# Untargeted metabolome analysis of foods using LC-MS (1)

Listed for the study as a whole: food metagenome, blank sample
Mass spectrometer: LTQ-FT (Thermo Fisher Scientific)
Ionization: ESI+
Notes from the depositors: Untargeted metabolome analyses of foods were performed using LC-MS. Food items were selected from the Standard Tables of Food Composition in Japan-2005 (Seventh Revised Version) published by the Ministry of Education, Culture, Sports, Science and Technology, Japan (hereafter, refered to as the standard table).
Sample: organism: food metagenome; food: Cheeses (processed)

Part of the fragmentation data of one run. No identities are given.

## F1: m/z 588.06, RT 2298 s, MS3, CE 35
578.814 71 / 570.482 18 / 567.137 14 / 554.852 15 / 547.968 61
544.405 100 / 539.131 45 / 525.569 15 / 519.387 15 / 517.106 27
468.762 14 / 442.134 21 / 389.433 22 / 334.945 14

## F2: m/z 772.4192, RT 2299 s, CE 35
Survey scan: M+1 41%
755.482 100 / 754.424 50 / 737.448 22 / 641.357 100 / 624.378 95
623.634 61 / 607.265 70 / 606.512 22 / 589.399 19 / 512.391 41
510.132 16 / 503.363 24 / 495.366 50 / 478.341 36

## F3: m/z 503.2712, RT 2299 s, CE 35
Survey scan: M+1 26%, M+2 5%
485.322 50 / 457.225 5 / 390.256 5 / 372.160 85 / 354.200 2
261.172 76 / 243.130 100 / 225.090 6 / 215.167 5 / 197.072 12

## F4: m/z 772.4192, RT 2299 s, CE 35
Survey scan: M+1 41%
756.517 46 / 755.456 100 / 754.485 38 / 737.466 25 / 642.359 30
641.355 94 / 625.362 33 / 624.359 96 / 623.560 44 / 608.409 25
607.287 72 / 512.308 42 / 495.295 48 / 478.188 32

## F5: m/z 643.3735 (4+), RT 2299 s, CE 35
1974.572 14 / 882.354 17 / 881.435 81 / 811.636 24 / 810.591 81
778.319 16 / 761.722 14 / 739.233 23 / 713.514 12 / 667.672 22
588.115 100 / 578.603 11 / 550.424 18 / 406.013 40

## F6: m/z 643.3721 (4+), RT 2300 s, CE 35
1984.500 35 / 882.364 25 / 881.466 77 / 811.570 29 / 810.530 67
778.647 12 / 739.381 13 / 713.507 12 / 668.597 12 / 667.691 21
588.147 100 / 578.634 12 / 550.481 13 / 405.974 46

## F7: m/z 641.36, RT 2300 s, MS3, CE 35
624.312 100 / 623.330 79 / 613.412 8 / 607.234 49 / 606.146 28
589.190 6 / 512.432 6 / 510.361 15 / 495.095 6 / 485.363 12
482.278 6 / 411.223 7 / 384.145 9 / 381.150 7

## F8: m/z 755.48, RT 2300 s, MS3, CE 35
737.468 83 / 720.225 29 / 642.292 38 / 624.225 100 / 607.395 100
606.226 22 / 596.276 47 / 589.453 33 / 579.328 88 / 508.154 36
486.220 44 / 468.345 27 / 454.181 36 / 409.113 21

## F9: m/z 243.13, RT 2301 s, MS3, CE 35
226.119 3 / 225.076 72 / 215.158 25 / 197.083 100 / 132.089 16

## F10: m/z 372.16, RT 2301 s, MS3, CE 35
354.180 5 / 344.110 8 / 326.324 3 / 259.110 4 / 243.041 100
225.238 4 / 215.153 12

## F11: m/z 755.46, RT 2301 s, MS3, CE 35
738.446 29 / 737.422 55 / 720.645 17 / 642.380 32 / 624.262 100
607.345 57 / 606.640 29 / 589.397 28 / 585.297 16 / 579.255 35
508.194 19 / 486.313 36 / 478.340 16 / 468.192 24

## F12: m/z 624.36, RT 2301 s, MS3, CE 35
607.370 100 / 606.460 48 / 596.281 17 / 589.277 16 / 579.198 8
537.230 7 / 510.410 11 / 508.311 21 / 495.362 23 / 494.460 7
482.241 18 / 411.113 9 / 381.230 6 / 367.132 11

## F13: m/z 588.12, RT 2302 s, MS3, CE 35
579.286 16 / 578.383 100 / 576.666 14 / 573.152 14 / 570.417 22
548.546 21 / 547.929 38 / 544.417 32 / 525.331 12 / 484.032 14
476.536 19 / 442.260 28 / 389.779 28 / 334.155 16

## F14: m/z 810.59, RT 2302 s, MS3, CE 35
793.596 48 / 792.842 61 / 750.423 11 / 697.466 67 / 679.626 35
663.488 17 / 662.549 14 / 651.464 16 / 618.681 13 / 516.466 100
500.303 17 / 499.301 18 / 474.241 12 / 360.162 12

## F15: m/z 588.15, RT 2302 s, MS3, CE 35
579.434 13 / 578.784 47 / 571.628 14 / 570.401 12 / 549.393 13
548.660 31 / 547.945 35 / 545.011 16 / 544.187 100 / 525.480 16
483.990 15 / 442.311 23 / 389.691 20 / 240.186 12

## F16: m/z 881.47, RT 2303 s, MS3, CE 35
872.432 97 / 853.570 24 / 850.573 28 / 824.138 32 / 778.927 31
778.228 31 / 777.371 22 / 775.418 44 / 761.558 60 / 726.347 30
667.617 100 / 651.915 21 / 571.491 35 / 442.204 44

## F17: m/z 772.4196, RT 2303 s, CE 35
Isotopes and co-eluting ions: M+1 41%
755.521 100 / 754.439 41 / 737.414 23 / 641.346 96 / 624.453 94
623.495 42 / 607.346 66 / 606.591 25 / 596.371 16 / 589.271 17
512.297 35 / 503.330 18 / 495.283 42 / 478.368 31

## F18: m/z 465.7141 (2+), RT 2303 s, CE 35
669.398 3 / 668.384 15 / 513.405 4 / 494.354 5 / 456.980 4
382.226 2 / 378.893 100 / 370.028 4 / 321.263 3 / 263.232 7

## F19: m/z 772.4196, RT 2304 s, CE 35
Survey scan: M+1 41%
756.442 41 / 755.445 90 / 754.578 40 / 642.335 35 / 641.366 100
625.354 34 / 624.367 88 / 623.505 44 / 608.301 28 / 607.314 66
512.301 39 / 503.272 20 / 495.316 48 / 478.267 26

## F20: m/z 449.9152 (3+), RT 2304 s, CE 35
625.096 3 / 591.124 5 / 590.493 6 / 589.563 100 / 517.061 5
426.456 10 / 393.481 35 / 170.938 4

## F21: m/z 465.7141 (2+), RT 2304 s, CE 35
669.339 4 / 668.354 11 / 513.325 2 / 494.438 3 / 456.784 5
392.294 2 / 379.858 4 / 378.918 100 / 369.805 2 / 321.361 4
263.147 6

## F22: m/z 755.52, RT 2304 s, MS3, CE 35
737.340 89 / 720.404 34 / 642.451 50 / 624.330 100 / 607.133 83
589.186 62 / 585.300 29 / 579.344 31 / 511.353 22 / 508.286 38
490.196 21 / 486.286 32 / 450.529 20 / 337.200 23

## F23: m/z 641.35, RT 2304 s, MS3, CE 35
624.350 100 / 623.411 63 / 613.210 6 / 607.231 49 / 606.215 16
579.435 6 / 512.546 11 / 510.428 13 / 509.698 14 / 485.101 8
482.213 19 / 384.155 6 / 381.090 12 / 372.280 5

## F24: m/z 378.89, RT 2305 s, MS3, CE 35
370.071 100 / 361.272 12 / 355.851 16 / 339.022 4 / 321.313 58
312.775 9 / 305.267 17 / 296.408 6 / 264.223 6 / 263.109 63
251.195 6 / 244.279 4 / 226.232 15 / 209.145 4

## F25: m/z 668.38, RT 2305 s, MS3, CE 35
650.465 21 / 640.526 28 / 596.623 4 / 555.310 10 / 537.071 3
513.236 13 / 495.418 4 / 494.335 100 / 476.223 4 / 466.333 4
418.253 8 / 382.021 8 / 363.411 3 / 346.141 3

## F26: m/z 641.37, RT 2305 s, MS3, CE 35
624.435 100 / 623.457 63 / 613.367 7 / 607.356 45 / 606.277 18
596.227 3 / 589.386 7 / 510.226 13 / 495.211 4 / 482.191 4
384.282 5 / 380.957 9 / 354.348 3 / 353.034 6

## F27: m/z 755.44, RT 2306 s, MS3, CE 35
738.467 87 / 737.538 95 / 720.683 23 / 642.288 28 / 624.404 55
607.280 100 / 589.250 27 / 585.482 27 / 579.297 49 / 525.190 28
511.192 20 / 508.268 27 / 468.421 44 / 355.114 45

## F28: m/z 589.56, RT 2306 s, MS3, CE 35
580.512 11 / 570.356 3 / 541.059 21 / 531.884 2 / 525.821 2
469.031 2 / 467.516 100 / 461.376 4 / 458.479 5 / 449.602 2
443.146 2 / 246.270 2 / 245.024 25 / 217.137 16

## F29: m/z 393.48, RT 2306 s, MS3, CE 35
387.469 24 / 386.592 5 / 378.333 9 / 354.316 100 / 327.318 5
304.818 89 / 296.196 8 / 262.708 5 / 258.558 6 / 246.441 6
245.010 96 / 227.107 18 / 218.148 10 / 217.045 53

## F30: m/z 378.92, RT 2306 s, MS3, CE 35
370.869 14 / 370.090 100 / 361.222 15 / 357.244 5 / 355.724 6
326.189 5 / 321.342 83 / 312.718 15 / 305.419 24 / 264.252 10
263.188 81 / 251.121 11 / 244.132 6 / 226.141 12

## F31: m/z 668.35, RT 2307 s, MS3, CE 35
650.367 33 / 640.419 36 / 555.405 16 / 539.330 5 / 537.287 8
531.307 5 / 513.287 27 / 495.412 6 / 494.349 100 / 476.358 13
466.305 6 / 418.291 13 / 397.522 7 / 382.363 7

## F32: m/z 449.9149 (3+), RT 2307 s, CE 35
625.040 2 / 589.585 100 / 393.473 26 / 171.050 3

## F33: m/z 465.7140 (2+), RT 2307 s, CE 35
669.470 4 / 668.371 17 / 513.256 3 / 494.366 6 / 456.996 5
442.803 3 / 400.172 2 / 392.387 4 / 382.231 2 / 378.886 100
370.010 5 / 321.249 5 / 263.185 10

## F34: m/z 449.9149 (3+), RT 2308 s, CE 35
590.650 9 / 589.635 100 / 393.544 36 / 170.934 3

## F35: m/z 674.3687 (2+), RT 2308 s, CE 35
1177.647 4 / 934.576 5 / 933.602 17 / 625.175 6 / 590.646 3
589.581 100 / 580.434 2 / 467.579 4

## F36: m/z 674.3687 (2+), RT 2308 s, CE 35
1178.577 2 / 1177.667 3 / 934.674 8 / 933.587 14 / 625.230 6
590.495 11 / 589.617 100 / 580.590 3 / 467.346 2

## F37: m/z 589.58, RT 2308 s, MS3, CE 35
580.538 13 / 570.480 6 / 542.355 3 / 541.175 25 / 532.110 6
471.361 3 / 468.020 46 / 467.337 100 / 461.454 13 / 458.412 10
326.273 3 / 276.211 4 / 245.159 35 / 217.124 17

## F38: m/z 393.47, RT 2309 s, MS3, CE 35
387.248 19 / 356.029 4 / 354.426 73 / 326.091 20 / 305.969 5
305.011 64 / 296.406 3 / 246.132 8 / 244.942 79 / 227.133 35
217.030 100 / 213.111 18 / 130.176 6 / 119.853 7

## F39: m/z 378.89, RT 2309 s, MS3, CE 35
370.908 4 / 370.096 100 / 361.629 5 / 360.965 9 / 355.719 6
321.919 5 / 321.272 53 / 312.840 9 / 305.331 19 / 264.311 5
263.121 54 / 251.240 6 / 244.049 7 / 226.098 11

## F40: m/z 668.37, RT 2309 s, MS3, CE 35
650.581 16 / 640.454 30 / 622.546 3 / 555.317 9 / 537.545 4
531.479 4 / 513.306 24 / 495.280 4 / 494.337 100 / 477.327 4
476.426 9 / 418.258 16 / 382.255 5 / 351.334 3

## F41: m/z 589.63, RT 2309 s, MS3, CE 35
580.567 17 / 570.314 4 / 541.531 8 / 540.918 15 / 468.500 4
467.517 100 / 461.455 5 / 458.570 11 / 246.222 3 / 245.146 24
218.108 3 / 217.120 20

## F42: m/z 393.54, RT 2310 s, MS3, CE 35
355.109 6 / 354.285 65 / 346.347 3 / 304.819 44 / 258.063 3
247.111 3 / 246.178 13 / 245.081 80 / 227.130 6 / 217.164 100
120.091 8

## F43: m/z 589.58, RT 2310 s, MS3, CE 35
580.439 8 / 570.236 2 / 541.076 21 / 471.296 3 / 467.522 100
461.364 5 / 458.540 7 / 449.369 2 / 245.036 16 / 217.194 11

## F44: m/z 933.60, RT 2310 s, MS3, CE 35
916.441 7 / 915.566 46 / 897.538 17 / 805.500 43 / 787.691 33
769.444 100 / 707.536 62 / 658.481 58 / 622.260 6 / 608.486 31
561.688 7 / 547.282 9 / 473.333 9 / 461.518 12

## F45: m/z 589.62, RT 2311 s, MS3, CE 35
581.000 4 / 580.394 17 / 570.308 6 / 541.104 42 / 532.342 3
471.372 5 / 468.103 43 / 467.437 100 / 461.410 10 / 458.534 15
246.225 3 / 245.083 43 / 218.150 3 / 217.063 21

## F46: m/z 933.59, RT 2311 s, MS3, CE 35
915.526 47 / 897.590 28 / 805.467 58 / 787.399 39 / 769.513 100
707.441 35 / 658.508 63 / 608.503 13 / 547.409 10 / 530.319 23
502.307 8 / 473.208 9 / 462.366 8 / 445.222 9

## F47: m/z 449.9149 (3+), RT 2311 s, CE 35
625.118 2 / 590.595 3 / 589.557 100 / 393.409 27 / 171.048 3

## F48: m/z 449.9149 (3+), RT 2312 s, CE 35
589.669 100 / 393.505 32 / 171.023 4

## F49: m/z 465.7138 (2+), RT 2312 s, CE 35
669.448 4 / 668.389 19 / 513.306 4 / 494.411 6 / 457.037 6
442.955 3 / 392.378 3 / 378.873 100 / 370.019 5 / 321.247 4
263.135 10

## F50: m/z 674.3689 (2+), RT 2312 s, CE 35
1177.658 4 / 934.659 7 / 933.550 17 / 625.156 6 / 589.586 100
580.618 3 / 542.255 2 / 467.432 3

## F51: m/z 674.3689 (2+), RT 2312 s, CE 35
1178.689 4 / 1177.686 6 / 934.557 11 / 933.555 20 / 665.617 2
625.155 7 / 590.069 57 / 589.460 100 / 580.610 4 / 467.576 4

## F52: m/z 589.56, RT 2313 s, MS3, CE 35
580.602 9 / 571.418 4 / 570.437 6 / 542.987 2 / 541.977 2
541.124 25 / 467.539 100 / 462.390 3 / 461.319 4 / 458.493 7
246.066 3 / 245.042 24 / 217.137 15

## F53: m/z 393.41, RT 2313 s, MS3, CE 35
354.529 55 / 348.159 8 / 345.171 10 / 326.200 20 / 304.690 100
295.829 16 / 246.074 9 / 245.166 94 / 231.154 11 / 228.346 9
218.121 18 / 217.249 74 / 216.638 7 / 130.101 8

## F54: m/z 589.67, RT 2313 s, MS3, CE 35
580.560 9 / 570.411 3 / 541.934 2 / 541.139 13 / 468.562 3
467.545 100 / 461.385 4 / 458.460 5 / 449.663 3 / 246.215 3
245.020 23 / 217.212 13

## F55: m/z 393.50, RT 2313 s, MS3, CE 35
387.384 10 / 357.433 10 / 354.335 100 / 338.295 5 / 333.359 11
326.234 11 / 304.833 24 / 276.397 7 / 258.369 18 / 247.108 11
244.959 49 / 227.099 5 / 218.289 11 / 217.058 71

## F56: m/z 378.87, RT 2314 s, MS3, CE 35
370.809 11 / 370.016 100 / 360.905 9 / 356.412 5 / 355.710 11
326.299 3 / 321.329 68 / 312.894 11 / 305.180 16 / 264.202 8
263.129 66 / 251.247 6 / 244.118 8 / 226.098 15

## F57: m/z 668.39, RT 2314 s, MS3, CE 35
650.306 12 / 640.447 29 / 622.516 5 / 555.446 23 / 537.454 16
531.508 8 / 513.377 24 / 512.742 8 / 494.385 100 / 476.558 5
418.340 13 / 381.956 7 / 379.152 5 / 251.082 5

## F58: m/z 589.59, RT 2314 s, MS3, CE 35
580.396 6 / 570.402 3 / 540.974 19 / 471.117 2 / 467.508 100
461.260 3 / 458.417 6 / 245.082 23 / 217.079 16

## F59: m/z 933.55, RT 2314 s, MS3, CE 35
915.476 82 / 897.836 8 / 805.430 20 / 787.423 39 / 769.534 100
707.474 36 / 658.451 30 / 608.480 22 / 530.331 14 / 512.390 8
484.854 7 / 473.193 21 / 462.342 6 / 326.443 6

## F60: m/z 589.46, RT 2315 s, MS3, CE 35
580.549 21 / 570.211 2 / 541.286 25 / 468.414 2 / 467.544 100
461.486 2 / 458.481 8 / 404.357 2 / 246.015 5 / 245.132 20
217.106 14

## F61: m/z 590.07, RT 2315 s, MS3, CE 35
581.256 12 / 580.332 15 / 571.442 2 / 570.344 4 / 541.032 28
471.240 2 / 467.517 100 / 461.537 3 / 459.164 3 / 458.470 5
258.285 2 / 245.059 32 / 218.238 5 / 217.156 13

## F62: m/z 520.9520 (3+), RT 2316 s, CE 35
696.082 52 / 634.486 4 / 465.412 3 / 464.431 100 / 391.291 2

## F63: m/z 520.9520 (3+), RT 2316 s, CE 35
696.586 20 / 695.958 34 / 634.431 4 / 464.497 100

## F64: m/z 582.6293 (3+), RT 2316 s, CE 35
743.556 13 / 742.721 100 / 678.201 8 / 527.927 9 / 385.757 2
263.135 7

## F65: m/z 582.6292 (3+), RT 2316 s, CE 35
770.474 2 / 742.649 100 / 678.246 9 / 527.805 9 / 385.890 4
263.197 8

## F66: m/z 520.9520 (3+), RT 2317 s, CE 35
697.087 6 / 696.170 52 / 464.607 100

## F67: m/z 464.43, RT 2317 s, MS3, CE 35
453.338 7 / 452.510 40 / 443.565 6 / 426.379 9 / 420.712 6
411.896 5 / 411.245 8 / 382.973 12 / 377.352 8 / 337.824 12
329.374 6 / 246.350 8 / 245.087 100 / 217.182 70

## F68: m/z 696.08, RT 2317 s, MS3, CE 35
687.573 44 / 674.497 8 / 630.018 100 / 620.990 15 / 580.597 15
574.082 87 / 570.317 16 / 565.841 8 / 531.839 6 / 507.903 21
494.446 6 / 489.818 6 / 489.131 7 / 458.437 6

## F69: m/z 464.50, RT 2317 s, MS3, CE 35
452.816 7 / 450.222 7 / 426.641 4 / 411.334 9 / 402.853 33
393.980 4 / 383.151 15 / 342.351 7 / 326.588 7 / 246.039 9
245.173 98 / 227.145 10 / 217.989 4 / 217.151 100

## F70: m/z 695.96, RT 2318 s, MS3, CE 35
688.108 8 / 687.449 13 / 674.312 10 / 630.068 48 / 621.176 9
616.154 3 / 580.342 7 / 574.056 100 / 570.402 4 / 565.492 24
542.466 3 / 508.464 3 / 507.793 4 / 217.199 3

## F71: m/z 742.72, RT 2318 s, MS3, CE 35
734.121 46 / 733.462 100 / 728.718 44 / 725.721 13 / 724.823 20
715.339 16 / 714.444 56 / 704.761 14 / 694.117 21 / 678.256 25
661.423 27 / 635.648 22 / 620.569 24 / 526.237 16

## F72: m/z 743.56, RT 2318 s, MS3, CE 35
734.119 100 / 728.905 8 / 725.160 9 / 715.526 21 / 714.459 16
694.231 7 / 678.461 9 / 661.663 7 / 645.092 9 / 635.877 9
621.036 12 / 620.401 8 / 611.946 7 / 526.398 9

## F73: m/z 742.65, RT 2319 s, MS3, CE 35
733.596 100 / 729.177 9 / 728.517 14 / 724.656 12 / 715.442 11
714.426 42 / 694.081 9 / 678.241 20 / 677.083 8 / 668.237 10
660.916 11 / 635.484 12 / 620.301 21 / 612.779 15

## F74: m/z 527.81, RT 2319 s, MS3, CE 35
518.892 43 / 506.815 24 / 484.672 100 / 475.270 18 / 452.257 73
447.350 32 / 443.327 35 / 406.391 21 / 385.734 58 / 376.794 38
372.139 12 / 327.921 30 / 308.367 16 / 181.059 12

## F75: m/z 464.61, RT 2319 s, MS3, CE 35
452.706 18 / 449.447 8 / 426.482 6 / 425.581 5 / 411.206 18
403.855 5 / 394.990 5 / 383.194 7 / 326.247 4 / 246.052 10
245.024 100 / 232.309 7 / 218.120 5 / 217.151 65

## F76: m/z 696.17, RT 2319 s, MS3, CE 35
687.613 80 / 674.710 5 / 648.101 6 / 630.682 13 / 630.009 49
621.192 19 / 580.398 10 / 574.824 19 / 574.046 100 / 565.543 20
543.438 6 / 508.242 17 / 471.238 5 / 245.146 7

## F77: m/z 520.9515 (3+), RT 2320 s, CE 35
696.058 58 / 634.506 3 / 465.353 3 / 464.414 100 / 391.369 3

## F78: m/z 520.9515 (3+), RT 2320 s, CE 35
697.052 3 / 696.169 53 / 634.471 3 / 574.191 3 / 465.193 4
464.499 100 / 391.474 2

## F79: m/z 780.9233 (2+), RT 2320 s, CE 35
1147.839 6 / 1146.714 15 / 1014.666 3 / 821.435 4 / 772.427 8
731.666 5 / 715.129 37 / 706.151 7 / 696.096 100 / 687.649 31
665.445 9 / 630.075 20 / 580.401 6 / 574.003 16

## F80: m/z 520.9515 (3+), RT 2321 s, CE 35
697.114 4 / 696.227 45 / 574.132 2 / 464.631 100

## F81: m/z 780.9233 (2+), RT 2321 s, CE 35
1147.699 9 / 1146.698 16 / 1014.588 4 / 821.631 4 / 772.453 7
731.667 6 / 715.163 37 / 697.083 6 / 696.203 100 / 687.700 30
665.388 4 / 630.221 16 / 580.649 5 / 574.052 15

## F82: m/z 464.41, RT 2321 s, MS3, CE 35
453.267 5 / 452.499 26 / 449.435 11 / 443.637 5 / 433.899 5
426.462 13 / 402.855 7 / 383.130 12 / 326.186 4 / 246.280 6
245.120 100 / 231.905 4 / 227.190 11 / 217.144 81

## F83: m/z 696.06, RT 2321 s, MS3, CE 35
688.167 7 / 687.343 41 / 678.798 4 / 647.612 9 / 639.033 5
630.064 63 / 621.172 14 / 580.368 9 / 574.014 100 / 570.519 6
565.456 13 / 508.263 13 / 458.431 5 / 245.151 7

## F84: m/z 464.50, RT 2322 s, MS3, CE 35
452.731 29 / 449.541 15 / 426.691 10 / 426.082 8 / 414.853 8
411.621 10 / 402.885 10 / 383.015 11 / 326.118 7 / 246.169 8
245.069 100 / 227.225 13 / 218.193 10 / 217.210 83

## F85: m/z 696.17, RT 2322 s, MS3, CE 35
688.116 9 / 687.402 37 / 678.661 8 / 674.428 13 / 647.576 9
630.172 79 / 580.420 7 / 574.508 36 / 573.901 100 / 570.510 6
565.494 12 / 542.468 7 / 508.028 8 / 245.035 7

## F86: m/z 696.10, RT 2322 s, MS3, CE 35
687.442 38 / 674.473 15 / 647.516 5 / 630.105 58 / 621.172 11
580.409 14 / 574.684 14 / 573.939 100 / 565.982 6 / 565.285 5
556.641 5 / 507.857 10 / 326.285 6 / 245.087 5

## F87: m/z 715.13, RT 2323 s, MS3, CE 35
706.196 41 / 671.486 4 / 665.748 11 / 641.573 5 / 630.959 7
630.034 100 / 622.515 3 / 621.122 26 / 615.951 5 / 593.090 7
584.103 3 / 570.115 5 / 507.870 15 / 415.090 4

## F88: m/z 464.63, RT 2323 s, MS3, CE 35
452.426 11 / 443.307 5 / 432.176 5 / 427.112 8 / 426.373 6
411.557 7 / 403.022 4 / 383.019 9 / 337.757 6 / 326.098 5
246.105 11 / 245.055 100 / 218.202 6 / 217.073 58

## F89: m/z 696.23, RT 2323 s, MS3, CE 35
688.103 10 / 687.444 37 / 674.530 8 / 647.550 12 / 639.337 7
631.057 5 / 630.196 80 / 620.960 11 / 580.447 10 / 574.982 8
574.094 100 / 566.002 15 / 565.326 10 / 245.123 10

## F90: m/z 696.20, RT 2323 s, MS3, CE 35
688.160 10 / 687.508 64 / 674.313 11 / 647.501 5 / 630.607 29
629.952 43 / 621.537 5 / 620.901 16 / 580.823 8 / 574.050 100
565.845 6 / 565.185 8 / 508.108 16 / 245.107 6

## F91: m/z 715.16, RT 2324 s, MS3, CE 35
706.177 31 / 690.496 4 / 680.870 3 / 665.825 7 / 630.856 5
630.099 100 / 621.177 27 / 616.095 4 / 593.156 5 / 573.025 3
557.802 4 / 542.630 4 / 508.324 16 / 499.000 6
